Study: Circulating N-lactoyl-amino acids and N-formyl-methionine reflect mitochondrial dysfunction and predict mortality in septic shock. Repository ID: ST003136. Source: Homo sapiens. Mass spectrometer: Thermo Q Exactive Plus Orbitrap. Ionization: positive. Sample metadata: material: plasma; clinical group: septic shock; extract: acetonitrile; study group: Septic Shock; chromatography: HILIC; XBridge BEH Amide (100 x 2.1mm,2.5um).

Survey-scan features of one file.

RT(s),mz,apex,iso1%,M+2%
387,250.892,1.1e5,-,-
387,144.102,9.5e4,-,-
387,111.092,9.1e4,-,-
387,323.020,8.0e4,-,-
387,134.118,7.4e4,-,-
387,288.004,5.9e4,-,-
387,365.085,5.8e4,-,-
387,290.884,5.7e4,-,-
387,89.042,5.7e4,-,-
387,780.551,5.3e4,51,-
387,151.070,5.0e4,-,-
387,275.072,4.4e4,-,-
387,129.139,3.9e4,-,-
387,329.030,3.7e4,-,-
387,375.098,3.7e4,-,-
387,464.883,3.7e4,-,-
387,169.080,3.2e4,-,-
387,224.095,3.0e4,-,-
389,164.920,3.0e5,-,-
389,371.187,1.5e5,-,-
389,342.016,1.3e5,-,-
389,363.998,1.0e5,-,-
389,368.002,7.8e4,-,-
389,120.056,4.0e4,-,-
389,374.194,3.4e4,-,-
389,175.119,3.4e4,-,-
390,346.020,2.4e5,-,-
390,270.885,1.3e5,-,-
390,286.916,1.3e5,-,-
390,310.877,8.4e4,-,-
390,328.927,7.6e4,-,-
390,352.888,6.5e4,-,-
390,376.849,4.8e4,-,-
391,246.924,3.0e5,-,-
391,204.913,2.9e5,-,-
391,365.203,2.3e5,15,-
391,176.103,2.0e5,-,-
391,371.223,1.0e5,-,-
391,219.098,5.5e4,-,-
391,271.104,4.9e4,-,-
391,109.076,4.2e4,-,-
392,160.060,9.1e5,-,-
392,382.837,7.1e5,-,-
392,284.870,5.6e5,-,-
392,84.044,5.5e5,-,-
392,320.034,5.2e5,9,10
392,183.965,4.2e5,-,-
392,286.103,2.9e5,-,-
392,404.819,2.8e5,-,-
392,137.983,2.6e5,-,-
392,502.786,2.5e5,-,-
392,205.118,2.3e5,-,-
392,462.176,2.2e5,23,-
392,217.082,2.2e5,-,-
392,278.862,2.1e5,-,-
392,318.129,2.0e5,-,-
392,435.016,1.9e5,20,-
392,264.884,1.8e5,-,-
392,364.171,1.8e5,-,-
392,205.082,1.7e5,-,-
392,238.092,1.6e5,-,-
392,257.932,1.6e5,-,-
392,240.906,1.4e5,-,-
392,158.912,1.4e5,-,-
392,144.934,1.4e5,-,-
392,524.768,1.3e5,-,-
392,758.569,1.2e5,44,-
392,413.034,1.2e5,-,-
392,90.055,1.1e5,-,-
392,622.735,1.1e5,-,-
392,120.066,1.1e5,-,-
392,133.061,1.1e5,-,-
392,384.832,1.1e5,-,-
392,166.916,1.0e5,-,-
392,106.050,1.0e5,-,-
392,148.060,1.0e5,-,-
392,375.187,8.1e4,-,-
392,309.129,7.7e4,-,-
392,439.983,7.5e4,-,-
392,497.095,7.2e4,-,-
392,214.032,7.1e4,-,-
392,760.584,6.8e4,-,-
392,337.142,6.7e4,-,-
392,546.750,6.2e4,-,-
392,478.980,6.0e4,-,-
392,644.717,5.8e4,-,-
392,360.150,5.7e4,-,-
392,250.031,5.4e4,-,-
392,576.947,5.3e4,-,-
392,348.070,5.1e4,-,-
392,100.039,4.7e4,-,-
392,101.035,4.7e4,-,-
392,311.124,4.6e4,-,-
392,89.035,4.5e4,-,-
392,115.123,4.3e4,-,-
392,332.145,4.3e4,-,-
392,330.598,4.1e4,-,-
392,406.814,4.1e4,-,-
392,559.933,4.0e4,-,-
392,195.088,4.0e4,-,-
